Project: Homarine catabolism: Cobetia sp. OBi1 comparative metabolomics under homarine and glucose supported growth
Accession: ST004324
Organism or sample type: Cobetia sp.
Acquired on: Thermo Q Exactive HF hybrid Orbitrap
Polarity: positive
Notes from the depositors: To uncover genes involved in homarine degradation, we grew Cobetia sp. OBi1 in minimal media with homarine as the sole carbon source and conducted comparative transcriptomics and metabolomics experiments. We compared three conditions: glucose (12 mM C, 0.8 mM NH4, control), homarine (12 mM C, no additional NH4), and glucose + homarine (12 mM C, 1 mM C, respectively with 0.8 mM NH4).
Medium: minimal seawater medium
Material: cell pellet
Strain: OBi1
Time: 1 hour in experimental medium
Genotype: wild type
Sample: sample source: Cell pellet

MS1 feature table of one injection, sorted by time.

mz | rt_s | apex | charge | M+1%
193.095 | 431 | 2.3e4 | - | -
230.140 | 431 | 1.5e4 | - | -
155.118 | 431 | 1.2e4 | - | -
220.112 | 431 | 1.1e4 | - | -
207.124 | 431 | 1.1e4 | - | -
478.864 | 431 | 1.0e4 | - | -
137.107 | 431 | 1.0e4 | - | -
493.327 | 431 | 9.3e3 | - | -
172.116 | 432 | 8.0e4 | - | -
60.058 | 432 | 4.4e4 | - | -
281.086 | 432 | 4.4e4 | - | -
110.035 | 432 | 4.3e4 | - | -
112.087 | 432 | 3.7e4 | - | -
413.988 | 432 | 3.4e4 | - | -
135.077 | 432 | 3.1e4 | - | -
368.098 | 432 | 2.3e4 | - | -
106.948 | 432 | 2.2e4 | - | -
102.067 | 432 | 2.1e4 | - | -
335.978 | 432 | 1.9e4 | - | -
209.013 | 432 | 1.4e4 | - | -
213.093 | 432 | 1.3e4 | - | -
164.137 | 432 | 1.1e4 | - | -
394.353 | 432 | 1.0e4 | - | -
142.086 | 432 | 3.1e4 | - | -
111.064 | 432 | 2.6e4 | - | -
339.345 | 432 | 2.0e4 | - | -
123.092 | 432 | 2.0e4 | - | -
116.144 | 432 | 1.8e4 | - | -
128.046 | 432 | 1.8e4 | - | -
126.066 | 432 | 1.7e4 | - | -
185.128 | 432 | 1.4e4 | - | -
141.984 | 432 | 1.0e4 | - | -
123.103 | 433 | 5.6e4 | - | -
178.123 | 433 | 3.2e4 | - | -
91.051 | 433 | 2.7e4 | - | -
99.092 | 433 | 2.4e4 | - | -
170.100 | 433 | 2.3e4 | - | -
180.784 | 433 | 1.9e4 | - | -
456.027 | 433 | 1.2e4 | - | -
436.342 | 433 | 1.2e4 | - | -
